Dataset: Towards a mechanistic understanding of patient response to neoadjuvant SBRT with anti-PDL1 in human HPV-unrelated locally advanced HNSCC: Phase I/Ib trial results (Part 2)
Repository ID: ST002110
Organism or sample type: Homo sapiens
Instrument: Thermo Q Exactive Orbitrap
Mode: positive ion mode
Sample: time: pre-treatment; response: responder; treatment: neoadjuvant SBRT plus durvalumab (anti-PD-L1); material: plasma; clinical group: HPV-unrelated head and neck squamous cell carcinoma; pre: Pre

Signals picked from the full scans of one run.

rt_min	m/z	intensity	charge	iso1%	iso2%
0.60	255.944	1.1e7	1	6	2
0.60	84.960	6.6e6	-	-	-
0.60	73.532	6.0e6	-	-	-
0.60	296.970	4.5e6	1	7	2
0.60	83.037	3.3e6	-	-	-
0.60	102.970	3.2e6	-	-	-
0.60	82.022	2.8e6	-	-	-
0.60	214.917	2.5e6	1	5	-
0.60	94.547	1.9e6	-	-	-
0.60	257.976	1.9e6	1	13	-
0.60	385.901	1.4e6	1	8	-
0.60	129.979	1.2e6	-	-	-
0.60	70.514	7.1e5	-	-	-
0.60	74.530	6.4e5	-	-	-
0.60	74.032	6.4e5	-	-	-
0.60	286.941	6.1e5	-	-	-
0.60	169.046	5.7e5	-	-	-
0.60	97.534	4.5e5	-	-	-
0.61	90.526	9.3e7	1	0	2
0.61	167.013	6.0e7	1	5	1
0.61	81.520	4.8e7	-	-	-
0.61	143.997	2.1e7	1	3	1
0.61	70.013	1.7e7	-	-	-
0.61	79.018	1.5e7	-	-	-
0.61	97.991	1.4e7	1	3	-
0.61	99.531	1.1e7	-	-	-
0.61	91.027	6.0e6	-	-	-
0.61	208.039	3.9e6	1	8	-
0.61	232.928	2.9e6	1	3	-
0.61	88.023	2.0e6	-	-	-
0.61	273.954	1.7e6	1	8	-
0.61	120.981	1.6e6	-	-	-
0.61	141.051	1.4e6	-	-	-
0.61	185.023	1.4e6	-	-	-
0.61	171.005	1.3e6	1	7	-
0.61	83.517	9.7e5	-	-	-
0.61	133.097	9.5e5	-	-	-
0.61	91.024	8.1e5	-	-	-
0.61	162.007	7.2e5	-	-	-
0.61	79.519	6.7e5	-	-	-
0.61	100.033	6.6e5	-	-	-
0.61	250.938	6.6e5	-	-	-
0.61	91.524	5.4e5	-	-	-
0.61	259.936	5.3e5	-	-	-
0.61	116.070	5.2e5	-	-	-
0.61	147.990	4.7e5	-	-	-
0.61	102.034	1.2e8	1	0	2
0.61	122.547	1.3e7	-	-	-
0.61	139.018	1.1e7	1	4	-
0.61	111.039	1.1e7	-	-	-
0.61	102.535	9.7e6	-	-	-
0.61	147.113	3.1e6	1	6	-
0.61	282.904	3.0e6	-	-	-
0.61	116.002	2.5e6	-	-	-
0.61	102.532	1.7e6	-	-	-
0.61	323.931	1.3e6	-	-	-
0.61	130.086	1.2e6	-	-	-
0.61	334.914	1.1e6	-	-	-
0.61	266.927	7.9e5	-	-	-
0.61	111.541	7.7e5	-	-	-
0.61	480.849	7.4e5	-	-	-
0.61	103.032	7.3e5	-	-	-
0.61	548.837	7.2e5	-	-	-
0.61	412.862	6.7e5	-	-	-
0.61	307.953	6.3e5	-	-	-
0.61	616.824	6.1e5	-	-	-
0.61	104.523	5.6e5	-	-	-
0.61	464.872	4.6e5	-	-	-
0.62	220.934	1.2e7	1	3	-
0.62	193.973	3.2e6	-	-	-
0.62	152.947	3.1e6	-	-	-
0.62	350.892	3.1e6	1	6	-
0.62	418.879	2.4e6	-	-	-
0.62	185.115	2.3e6	-	-	-
0.62	272.944	1.9e6	1	13	15
0.62	486.866	1.9e6	-	-	-
0.62	156.077	1.6e6	-	-	-
0.62	554.854	1.4e6	-	-	-
0.62	204.957	1.3e6	-	-	-
0.62	622.841	1.2e6	-	-	-
0.62	340.931	1.1e6	1	13	12
0.62	690.829	9.8e5	-	-	-
0.62	402.902	9.2e5	-	-	-
0.62	758.816	8.3e5	-	-	-
0.62	170.957	8.3e5	-	-	-
0.62	470.889	6.8e5	-	-	-
0.62	288.921	1.5e7	1	5	1
0.62	356.909	5.3e6	1	5	-
0.62	424.896	5.2e6	1	7	3
0.62	492.883	3.4e6	1	9	-
0.62	408.918	9.2e5	1	19	-
0.62	135.003	7.0e5	-	-	-
0.62	270.977	5.7e5	-	-	-
0.62	476.906	5.5e5	-	-	-
0.62	826.804	4.5e5	-	-	-
0.62	544.893	4.4e5	-	-	-
0.63	560.871	3.0e6	1	9	4
0.63	628.858	2.6e6	-	-	-
0.63	696.845	2.4e6	-	-	-
0.63	764.833	1.7e6	-	-	-
0.63	832.820	1.2e6	-	-	-
0.63	900.808	9.1e5	-	-	-
0.63	699.854	7.7e5	-	-	-
0.63	767.841	7.2e5	-	-	-
0.63	733.847	6.1e5	-	-	-
0.63	665.860	7.4e5	-	-	-
0.63	631.867	7.0e5	-	-	-
0.63	801.835	5.1e5	-	-	-
0.63	327.051	4.9e5	-	-	-
0.64	430.913	2.4e7	1	7	2
0.64	498.900	1.5e7	1	7	3
0.64	566.888	1.1e7	1	10	3
0.64	634.875	9.1e6	1	11	4
0.64	702.862	8.5e6	1	11	4
0.64	770.850	6.0e6	1	13	5
0.64	838.837	4.5e6	1	14	5
0.64	906.825	2.5e6	1	16	-
0.64	668.869	1.5e6	-	-	-
0.64	736.856	1.4e6	-	-	-
0.64	191.076	1.2e6	-	-	-
0.64	600.881	1.1e6	-	-	-
0.64	974.812	1.1e6	-	-	-
0.64	804.844	1.0e6	-	-	-
0.64	177.061	8.3e5	-	-	-
0.64	872.831	7.3e5	-	-	-
0.64	169.095	5.7e5	-	-	-
0.64	718.836	5.2e5	-	-	-
0.64	786.824	4.5e5	-	-	-
0.64	226.951	1.4e8	1	3	1
0.64	90.976	7.5e7	1	1	-
0.64	158.964	3.6e7	1	2	1
0.64	362.926	2.6e7	1	6	2
0.64	294.938	1.3e7	1	4	2
0.64	242.925	6.7e6	1	3	7
0.64	175.119	5.5e6	1	5	-
0.64	378.900	1.8e6	-	-	-
0.64	446.887	1.5e6	-	-	-
0.64	197.101	1.3e6	-	-	-
0.64	132.003	1.0e6	-	-	-
0.64	514.874	9.9e5	-	-	-
0.64	310.912	9.1e5	-	-	-
0.64	106.950	8.9e5	-	-	-
0.64	174.938	7.7e5	-	-	-
0.64	189.160	7.3e5	-	-	-
0.64	301.140	7.1e5	1	16	-
0.64	582.862	6.9e5	-	-	-
0.64	650.849	5.9e5	-	-	-
0.64	200.040	5.8e5	-	-	-
0.64	697.849	5.7e5	1	42	-
0.64	765.836	5.1e5	-	-	-
0.65	352.897	8.1e6	-	-	-
0.65	420.884	7.9e6	-	-	-
0.65	488.871	5.2e6	-	-	-
0.65	556.859	4.3e6	-	-	-
0.65	624.846	3.6e6	-	-	-
0.65	692.834	3.0e6	1	18	33
0.65	354.894	2.4e6	-	-	-
0.65	422.881	2.4e6	-	-	-
0.65	760.821	1.9e6	1	23	31
0.65	490.868	1.5e6	-	-	-
0.65	828.809	1.4e6	-	-	-
0.65	558.856	1.3e6	-	-	-
0.65	255.977	1.1e6	-	-	-
0.65	896.796	8.0e5	-	-	-
0.65	830.806	5.4e5	-	-	-
0.65	216.922	3.9e7	-	-	-
0.65	218.920	1.3e7	-	-	-
0.65	284.910	3.3e6	-	-	-
0.65	232.896	3.0e6	-	-	-
0.65	148.935	2.6e6	-	-	-
0.65	120.003	1.1e6	-	-	-
0.65	150.932	7.5e5	-	-	-
0.65	596.756	6.5e5	-	-	-
0.66	104.107	2.8e7	1	5	-
0.66	80.948	2.4e7	-	-	-
0.66	82.945	8.6e6	-	-	-
0.66	191.040	7.1e6	1	5	-
0.66	206.894	6.9e6	-	-	-
0.66	208.891	4.4e6	-	-	-
0.66	266.849	2.4e6	-	-	-
0.66	225.034	2.4e6	-	-	-
0.66	264.852	2.3e6	-	-	-
0.66	140.068	1.8e6	-	-	-
0.66	96.922	1.5e6	-	-	-
0.66	324.808	1.3e6	-	-	-
0.66	134.019	1.3e6	-	-	-
0.66	382.766	1.0e6	-	-	-
0.66	150.014	9.1e5	-	-	-
0.66	384.763	6.4e5	-	-	-
0.66	210.888	6.1e5	-	-	-
0.66	328.998	5.9e5	-	-	-
0.66	222.868	4.9e5	-	-	-
0.66	316.986	4.7e5	-	-	-
0.66	162.112	1.3e8	1	7	-
0.66	147.076	1.2e7	1	6	-
0.66	90.055	1.0e7	-	-	-
0.66	256.820	7.5e6	-	-	-
0.66	254.823	6.0e6	-	-	-
0.66	169.058	5.0e6	1	5	-
0.66	138.906	4.8e6	-	-	-
0.66	196.865	4.8e6	-	-	-
0.66	198.862	4.7e6	-	-	-
0.66	258.817	3.3e6	-	-	-
0.66	140.903	2.9e6	-	-	-
0.66	120.065	2.7e6	-	-	-
0.66	219.026	2.3e6	1	6	-
0.66	312.782	1.5e6	-	-	-
0.66	164.029	1.4e6	-	-	-
0.66	76.039	1.3e6	-	-	-
0.66	198.085	9.0e5	-	-	-
0.66	176.103	8.9e5	-	-	-
0.66	248.998	8.7e5	-	-	-
0.66	169.986	7.6e5	-	-	-
0.66	306.957	7.4e5	-	-	-
0.66	151.048	6.3e5	-	-	-
0.66	106.050	5.9e5	-	-	-
0.66	148.004	5.0e5	-	-	-
0.66	177.025	4.8e5	-	-	-
0.66	308.954	4.6e5	-	-	-
0.66	142.900	4.5e5	-	-	-
0.67	203.052	7.8e7	1	6	1
0.67	118.086	7.2e7	1	5	-
0.67	114.066	2.8e7	1	4	-
0.67	383.115	8.7e6	1	12	3
0.67	76.076	5.5e6	-	-	-
0.67	318.969	4.4e6	-	-	-
0.67	261.011	4.2e6	-	-	-
0.67	94.065	3.9e6	-	-	-
0.67	129.066	3.1e6	-	-	-
0.67	320.966	3.1e6	-	-	-
0.67	244.079	2.9e6	1	8	-
0.67	160.097	2.8e6	-	-	-
0.67	378.925	2.6e6	-	-	-
0.67	376.928	2.5e6	-	-	-
0.67	198.097	1.6e6	-	-	-
0.67	263.007	1.3e6	-	-	-
0.67	200.859	1.3e6	-	-	-
0.67	164.930	9.6e5	-	-	-
0.67	436.883	6.4e5	-	-	-
0.67	142.948	5.7e5	-	-	-
0.67	102.055	4.4e5	-	-	-
0.67	132.077	1.1e7	1	4	2
0.67	74.060	6.8e6	-	-	-
0.67	146.117	3.7e6	-	-	-
0.67	74.096	2.3e6	-	-	-
0.68	121.072	7.9e5	-	-	-
0.68	102.066	7.7e5	-	-	-
0.68	122.027	7.4e5	-	-	-
0.69	144.102	8.9e7	1	7	-
0.69	116.070	6.9e7	1	5	1
0.69	429.024	2.9e7	1	14	4
0.69	643.033	6.2e6	1	23	8
0.69	160.133	3.4e6	1	10	-
0.69	70.065	3.3e6	1	4	-
0.69	835.060	1.5e6	1	30	-
0.69	444.999	6.8e5	1	13	-
0.69	229.119	5.8e5	-	-	-
0.69	276.118	5.6e5	-	-	-
0.69	215.016	7.9e8	1	7	1
0.69	86.096	1.5e8	1	5	-
0.69	210.061	7.6e7	1	6	1
0.69	407.042	5.1e7	1	13	3
0.69	132.102	3.4e7	1	5	-
0.69	204.123	3.3e7	1	9	-
0.69	182.081	2.3e7	1	8	-
0.69	129.018	1.7e7	1	5	-
0.69	193.034	1.7e7	1	6	2
0.69	147.029	1.3e7	1	4	-
0.69	166.086	1.3e7	1	9	-
0.69	72.081	1.2e7	1	4	-
0.69	175.024	1.2e7	1	5	-
0.69	130.086	8.4e6	1	6	-
0.69	230.990	8.3e6	1	5	7
0.69	130.050	7.7e6	1	5	-
0.69	120.081	7.7e6	1	7	-
0.69	139.002	7.4e6	1	8	-
0.69	144.982	7.2e6	1	5	41
0.69	169.035	6.7e6	1	4	-
0.69	136.076	6.5e6	1	8	-
0.69	150.058	4.9e6	-	-	-
0.69	165.054	4.6e6	-	-	-
0.69	229.154	3.5e6	1	10	-
0.69	137.046	3.2e6	-	-	-
0.69	157.013	3.0e6	-	-	-
0.69	111.007	2.2e6	-	-	-
0.69	621.051	2.1e6	1	20	9
0.69	102.128	1.6e6	-	-	-
0.69	310.113	1.5e6	-	-	-
0.69	123.044	1.4e6	-	-	-
0.69	133.032	1.3e6	-	-	-
0.69	218.138	1.2e6	-	-	-
0.69	402.087	1.2e6	-	-	-
0.69	405.026	1.2e6	-	-	-
0.69	148.060	1.2e6	-	-	-
0.69	98.984	1.1e6	-	-	-
0.69	308.021	1.0e6	-	-	-
0.69	209.091	9.5e5	-	-	-
0.69	192.069	9.2e5	-	-	-
0.69	153.066	9.0e5	-	-	-
0.69	163.053	9.0e5	-	-	-
0.69	119.016	8.3e5	-	-	-
0.69	119.049	7.7e5	-	-	-
0.69	148.097	6.9e5	-	-	-
0.69	159.028	6.6e5	-	-	-
0.69	84.044	6.4e5	-	-	-
0.69	121.966	6.2e5	-	-	-
0.69	186.113	6.0e5	-	-	-
0.69	229.031	6.0e5	-	-	-
0.69	87.093	5.7e5	-	-	-
0.69	232.154	5.5e5	-	-	-
0.69	192.159	5.2e5	-	-	-
0.69	291.069	4.8e5	-	-	-
0.69	241.154	4.8e5	-	-	-
0.69	158.117	4.7e5	-	-	-
0.69	103.955	4.6e5	-	-	-
0.69	219.097	4.6e5	-	-	-
0.69	241.031	4.4e5	-	-	-
0.70	699.865	2.0e7	1	18	2
0.70	731.855	5.5e6	1	16	-
0.70	188.070	4.9e6	1	12	-
0.70	256.042	4.2e6	1	8	-
0.70	205.097	4.2e6	1	10	-
0.70	745.871	3.0e6	1	18	-
0.70	441.978	2.6e6	-	-	-
0.70	440.980	1.6e6	-	-	-
0.70	795.850	1.5e6	1	30	-
0.70	437.972	1.4e6	-	-	-
0.70	409.019	1.2e6	-	-	-
0.70	293.097	1.1e6	-	-	-
0.70	212.007	8.6e5	-	-	-
0.70	438.980	8.4e5	-	-	-
0.70	615.034	7.5e5	1	20	-
0.70	763.827	6.7e5	-	-	-
0.70	181.072	5.2e5	-	-	-
0.70	729.839	5.1e6	1	21	-
0.70	290.978	1.3e6	-	-	-
0.70	779.855	1.2e6	-	-	-
0.70	442.975	6.8e5	1	20	-
0.70	463.960	6.4e5	1	17	-
0.70	673.849	5.5e5	-	-	-
0.70	287.979	5.3e5	-	-	-
0.70	655.988	4.9e5	1	48	-
0.71	636.758	3.8e7	1	12	1
0.71	828.785	1.4e7	1	20	4
0.71	760.845	2.0e6	1	15	-
0.71	652.732	1.4e6	1	13	-
0.71	703.824	9.5e5	-	-	-
0.71	727.835	9.1e5	1	13	-
0.71	289.980	7.7e5	-	-	-
0.71	818.865	7.4e5	1	30	-
0.71	689.808	5.5e5	-	-	-
0.71	850.767	3.3e6	1	20	4
0.71	102.034	6.6e5	-	-	-
0.72	258.980	1.2e6	-	-	-
0.72	658.740	1.8e6	1	12	-
0.72	80.948	1.2e6	-	-	-
0.73	614.776	2.0e7	1	13	2
0.73	83.060	1.7e7	1	5	-
0.73	84.081	1.5e7	1	6	-
0.73	646.802	7.8e6	1	14	2
0.73	674.808	1.2e6	1	12	-
0.74	674.834	1.4e6	1	17	-
0.75	631.802	1.3e8	1	13	1
0.75	360.967	1.9e7	1	11	1
0.75	233.055	2.7e6	1	11	-
0.75	170.096	9.0e5	-	-	-
0.75	318.956	7.4e5	1	7	-
0.75	146.027	1.0e6	-	-	-
0.75	212.143	5.4e5	1	24	-
0.79	175.955	6.2e5	-	-	-
0.79	429.025	2.9e6	1	13	4
0.79	182.081	7.2e5	1	11	-
0.79	150.058	4.8e5	-	-	-
0.81	88.076	8.8e5	1	4	-
0.81	110.020	5.4e5	-	-	-
0.81	76.076	4.8e5	-	-	-
0.83	182.029	6.3e5	-	-	-
0.86	204.123	7.9e5	1	9	-
0.87	150.058	7.5e5	-	-	-
0.87	137.046	6.8e5	-	-	-
0.88	210.061	7.5e7	1	7	1
0.88	193.034	1.6e7	1	6	1
0.88	175.024	1.1e7	1	6	1
0.88	129.018	1.0e7	1	5	1
0.88	147.029	9.2e6	1	5	1
0.88	139.002	6.7e6	1	6	1
0.88	441.978	4.8e6	-	-	-
0.88	437.972	3.9e6	1	38	6
0.88	440.980	3.4e6	-	-	-
0.88	407.042	3.2e6	1	14	4
0.88	182.081	2.6e6	1	10	-
0.88	157.013	2.4e6	1	6	-
0.88	293.097	1.7e6	1	10	-
0.88	111.008	1.4e6	1	5	-
0.88	442.975	1.3e6	1	20	12
0.88	409.019	1.2e6	1	15	4
0.88	402.087	8.3e5	1	14	-
0.88	136.076	8.2e5	1	8	-
0.88	505.906	7.8e5	1	13	-
0.88	634.006	6.6e5	1	41	11
